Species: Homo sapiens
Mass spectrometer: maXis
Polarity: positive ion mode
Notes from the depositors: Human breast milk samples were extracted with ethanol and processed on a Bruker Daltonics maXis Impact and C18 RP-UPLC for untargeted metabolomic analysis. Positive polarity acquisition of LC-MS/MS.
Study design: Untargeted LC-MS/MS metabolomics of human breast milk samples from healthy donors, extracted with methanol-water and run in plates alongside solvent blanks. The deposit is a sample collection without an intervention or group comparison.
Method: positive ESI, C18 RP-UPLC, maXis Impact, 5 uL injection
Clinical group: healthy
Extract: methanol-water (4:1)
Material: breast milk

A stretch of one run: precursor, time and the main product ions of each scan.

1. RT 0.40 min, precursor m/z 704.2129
366.109:66 365.105:999 363.098:24 362.096:311 353.092:58 325.112:47 281.069:20 272.065:29 163.060:102 145.049:37

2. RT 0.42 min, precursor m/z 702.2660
365.105:150 363.098:68 362.096:999 353.091:141 344.087:41 343.121:74 326.117:26 325.113:215 281.070:62 272.065:82 263.057:26 164.063:27 163.060:463 145.050:175 127.038:49

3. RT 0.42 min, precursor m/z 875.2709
533.654:56 533.154:111 364.097:30 363.098:86 362.097:999 353.092:45 272.062:26

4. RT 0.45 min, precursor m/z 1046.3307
534.653:20 534.157:62 533.657:157 533.153:408 365.106:180 364.094:24 363.097:74 362.096:999 343.122:49 325.113:68 163.058:26

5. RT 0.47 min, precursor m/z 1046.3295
534.154:60 533.660:149 533.155:432 365.106:183 364.095:20 363.097:104 362.097:999 343.121:31 325.112:42 163.059:39

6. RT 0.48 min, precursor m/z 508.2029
365.105:137 204.090:29 167.089:74 166.085:924 163.060:103 149.057:85 145.047:33 138.061:22 121.085:76 120.080:999 107.051:26

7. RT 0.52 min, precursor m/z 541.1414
439.049:67 399.062:73 398.043:181 397.041:343 381.038:72 379.029:364 377.037:75 370.094:90 365.110:218 361.081:91 349.021:150 337.024:168 319.012:72 295.011:209 289.997:59 289.057:61 281.993:107 278.004:166 277.003:999 275.008:78 271.042:77 258.983:93 234.990:144 228.982:92 210.969:85 200.047:70 198.976:63 190.018:133 163.059:91 146.058:61 145.053:112 127.038:92 109.030:92 97.028:153 91.049:63 85.026:70

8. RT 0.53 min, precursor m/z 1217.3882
876.297:40 704.711:64 704.220:57 535.157:30 534.660:44 534.154:69 533.656:290 533.155:761 512.197:27 381.080:26 366.128:25 366.112:20 365.103:103 364.105:26 363.100:114 362.097:999 343.123:26 325.112:56 204.089:25 163.060:48

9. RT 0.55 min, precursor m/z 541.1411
415.041:77 398.050:112 397.041:398 380.038:75 379.031:168 370.081:166 365.104:102 361.073:91 349.026:86 339.026:67 337.020:236 325.026:95 319.185:72 307.006:95 295.006:212 289.056:125 288.996:126 280.049:160 279.045:74 278.005:222 276.998:999 275.004:97 271.045:148 235.992:101 234.983:107 230.976:76 228.977:138 218.986:79 210.972:75 195.090:76 163.079:85 163.058:124 162.967:127 145.049:105 97.027:81 91.038:92

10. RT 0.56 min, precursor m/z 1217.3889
876.304:43 704.708:45 704.207:76 535.159:26 534.155:165 533.655:368 533.154:802 381.076:49 366.144:66 365.104:105 363.101:44 362.097:999 360.144:36 344.127:35 343.123:100 325.109:99 204.087:32 163.060:48

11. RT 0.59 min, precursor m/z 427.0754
367.122:47 363.089:82 339.064:52 321.045:90 314.051:63 297.052:52 281.063:80 279.040:999 264.058:68 263.023:58 261.029:587 237.030:130 232.014:60 221.025:52 219.018:251 207.017:75 203.030:70 195.987:51 195.009:75 191.037:85 191.014:59 190.010:70 189.009:149 185.011:93 170.996:302 165.012:66 161.032:59 143.003:50 138.082:54 138.051:112 124.997:56 116.988:82 104.110:77 91.037:59

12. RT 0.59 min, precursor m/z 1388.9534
710.227:36 709.203:43 708.305:26 708.231:27 707.220:226 705.211:46 704.719:187 704.214:379 703.251:31 702.266:63 690.740:26 686.238:26 545.186:25 535.145:40 534.666:57 534.154:204 533.657:496 533.156:966 381.090:30 367.111:61 366.117:108 365.105:828 363.096:61 362.095:999 361.949:29 361.163:45 360.156:189 344.124:47 343.123:295 327.128:26 326.114:55 325.113:236 165.062:39 163.058:123 145.051:33 127.042:27

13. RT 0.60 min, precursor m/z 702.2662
365.104:148 363.099:80 362.097:999 353.092:119 344.090:25 343.124:41 332.089:26 325.114:143 321.046:36 281.070:58 272.066:105 263.059:34 164.064:28 163.060:530 145.049:160 127.039:40

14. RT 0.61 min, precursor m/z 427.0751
362.090:75 321.045:150 297.056:107 284.856:53 279.038:999 262.032:80 261.027:639 238.032:57 237.034:148 219.011:103 213.124:58 211.970:68 211.018:54 201.007:197 200.043:95 191.051:75 189.006:243 185.010:181 177.011:82 171.000:123 165.015:90 157.091:66 140.984:88 138.055:135 126.051:64

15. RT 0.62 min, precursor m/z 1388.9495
773.113:23 709.249:31 709.200:33 708.228:48 707.218:106 705.726:27 705.221:105 704.710:125 704.212:180 703.261:23 702.735:26 685.241:41 683.633:23 534.648:35 534.159:227 533.661:380 533.154:799 530.685:24 527.160:26 367.107:72 366.108:104 365.104:999 363.096:69 362.096:704 361.146:32 360.148:146 345.125:30 344.122:22 343.121:127 326.131:39 325.110:154 240.131:24 200.046:31 181.072:23 163.061:83 145.047:24

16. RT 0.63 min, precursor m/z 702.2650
365.105:156 363.098:89 362.096:999 353.091:140 344.089:42 343.122:39 325.113:131 281.071:52 272.065:86 263.062:49 200.048:26 182.032:21 164.065:22 163.060:356 145.050:104 127.038:29 97.028:21 91.040:29

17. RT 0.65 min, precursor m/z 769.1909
623.027:54 622.022:212 604.148:83 603.145:361 543.107:70 540.248:54 514.128:47 485.104:77 484.106:204 483.103:999 441.086:142 433.015:61 429.090:52 427.074:560 423.053:49 381.072:54 365.099:166 321.048:452 320.091:55 307.038:88 280.042:90 279.036:135 273.035:57 261.028:160

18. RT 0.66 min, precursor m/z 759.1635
739.149:35 604.154:63 603.138:263 603.065:37 543.127:42 534.584:40 485.116:35 484.108:222 483.102:999 439.057:36 438.060:32 437.052:86 435.056:349 420.045:47 419.048:82 417.052:187 409.951:35 393.068:69 375.052:35 366.115:35 365.104:103 359.997:42 355.998:34 329.022:36 322.058:45 321.050:459 315.036:33 280.044:68 279.040:428 261.030:224 219.015:36

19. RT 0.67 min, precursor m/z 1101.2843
788.948:38 762.155:69 761.159:241 760.163:152 759.165:610 748.651:37 726.228:38 725.189:40 724.172:51 723.178:87 717.722:35 663.176:41 644.584:43 605.152:128 604.144:196 603.144:999 597.094:36 560.093:32 543.122:105 534.650:31 534.149:37 533.172:45 484.097:73 483.096:254 441.099:46 437.067:58 436.902:35 435.058:272 431.516:37 419.044:40 417.047:160 386.740:35 370.083:44 362.093:70 321.046:96 241.949:38

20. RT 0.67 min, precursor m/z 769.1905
622.028:45 604.150:66 603.142:457 601.091:42 596.040:44 579.592:54 571.132:60 520.568:45 484.103:170 483.102:999 479.056:70 471.027:50 464.106:43 445.080:42 441.087:75 435.035:42 430.064:56 427.072:281 423.064:74 401.076:44 399.069:54 393.065:188 368.118:41 366.103:64 365.105:276 353.992:47 342.012:45 322.050:136 321.053:358 307.016:42 297.062:48 291.042:56 285.984:55 279.038:380 261.026:76 148.051:43

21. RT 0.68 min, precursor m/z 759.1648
650.000:54 639.056:55 606.165:56 604.152:81 603.148:550 568.078:53 527.044:51 488.565:58 485.129:51 484.121:62 483.106:999 441.094:92 438.058:102 437.059:185 435.057:655 429.164:60 423.090:63 419.046:134 418.058:71 417.042:229 393.070:115 381.072:57 357.048:59 351.078:49 333.050:89 323.049:91 322.047:108 321.049:823 280.040:147 279.041:740 273.027:76 261.028:308 230.978:59 219.019:59 191.039:65 158.999:59

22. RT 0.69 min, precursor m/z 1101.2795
820.148:39 762.173:46 761.168:173 760.160:142 759.162:721 724.210:68 723.179:218 688.541:39 685.080:44 663.164:78 654.703:44 604.149:234 603.215:90 603.143:999 585.591:39 564.107:38 543.134:72 540.057:36 539.068:64 528.128:57 484.119:60 483.111:387 441.083:37 437.104:48 437.054:142 435.055:191 433.022:48 420.039:45 417.050:223 393.081:44 386.097:40 365.106:143 362.090:47 321.046:82 280.033:44 203.018:38

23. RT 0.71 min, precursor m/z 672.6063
622.031:131 525.130:52 484.102:84 441.089:68 439.070:58 433.023:49 365.109:65 364.095:69 362.097:999 357.103:66 353.089:280 344.087:60 332.082:62 328.131:58 321.044:60 281.073:231 279.039:104 272.066:235 265.019:67 263.063:138 262.021:53 261.030:97 254.055:87 253.958:65 235.043:100 233.042:54 216.005:55 209.041:52 201.034:78 200.043:172 198.013:63 191.039:112 163.020:66 149.035:102 91.038:50

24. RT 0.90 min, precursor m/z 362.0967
347.092:331 332.088:346 307.186:322 305.250:245 305.080:312 279.035:999 261.025:859 237.031:348 219.022:298 208.962:238 205.052:262 201.007:353 200.042:281 191.040:735 189.010:233 182.080:235 182.027:243 181.071:380 174.989:250 173.025:432 161.012:334 152.020:276 149.993:298 145.015:240 144.021:252 143.015:283 140.990:320 128.024:425 127.039:271 124.005:235 122.011:271 117.024:288 116.041:403 98.034:245 97.028:269 91.042:271

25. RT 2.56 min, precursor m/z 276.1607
213.114:324 204.043:789 198.092:30 186.032:354 156.012:380 125.069:62 124.087:999 122.072:66 110.062:39 108.044:559 107.061:38 95.060:48 94.065:21 92.050:175 80.051:22

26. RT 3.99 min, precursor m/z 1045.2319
996.031:338 995.523:305 987.014:235 986.523:273 863.479:284 862.478:702 825.475:237 785.945:259 785.447:317 784.943:372 783.903:369 783.406:224 782.907:327 740.372:223 729.401:339 711.399:433 701.884:243 701.373:285 687.381:387 644.833:345 598.326:355 577.310:247 572.827:263 572.324:388 485.238:761 448.230:418 426.236:508 415.255:335 373.152:253 372.150:999 298.175:327 280.167:773 243.109:816 230.112:419 197.128:322 169.134:460

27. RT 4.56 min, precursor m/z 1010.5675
940.547:216 933.508:208 863.487:180 862.485:446 792.497:188 785.944:191 730.408:205 729.414:263 666.363:173 622.390:328 615.364:209 577.315:193 572.829:283 572.333:418 566.327:197 509.307:495 456.271:191 448.230:433 426.233:580 408.225:219 397.230:197 396.223:818 325.186:999 313.186:182 298.175:388 282.183:343 280.163:544 268.163:256 230.113:334 211.144:290 205.117:574 197.130:512 183.146:201 171.115:231 169.133:611 136.079:230

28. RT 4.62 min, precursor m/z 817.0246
812.441:158 663.376:207 661.375:136 604.825:126 568.812:107 564.315:189 552.308:162 509.310:103 454.247:105 453.240:393 448.230:121 425.250:117 396.230:133 365.202:120 356.190:110 355.181:107 354.175:411 337.150:104 325.187:216 298.174:132 252.110:137 243.108:135 233.127:238 228.133:119 226.120:378 213.160:470 211.144:262 205.115:177 198.126:129 197.127:239 185.165:999 183.149:715 169.134:230 136.074:150 115.084:124 110.071:225

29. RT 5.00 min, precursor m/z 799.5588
753.441:275 697.366:214 687.884:141 687.374:143 640.879:148 640.356:185 624.374:170 598.298:158 574.834:123 533.314:127 526.304:128 511.292:163 507.226:181 470.266:163 469.274:390 444.237:228 436.255:323 339.203:158 327.167:369 323.170:339 309.155:186 305.161:125 260.105:171 257.123:137 245.126:142 244.164:527 227.121:129 226.151:214 226.119:999 217.132:175 212.141:185 211.144:497 183.149:541 181.098:154 159.092:125 86.097:136

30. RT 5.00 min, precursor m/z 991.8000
933.516:170 862.478:157 753.445:238 697.372:163 663.405:158 640.886:243 640.370:407 625.372:288 624.365:395 598.302:250 533.307:236 511.287:263 507.223:334 487.234:160 453.243:262 448.231:211 444.239:165 436.255:387 422.234:166 396.222:164 354.177:429 339.205:207 327.165:355 325.183:170 323.169:478 243.144:161 242.150:177 227.120:296 226.151:214 226.118:999 211.143:848 198.121:299 183.148:758 169.135:226 129.103:161 110.071:229
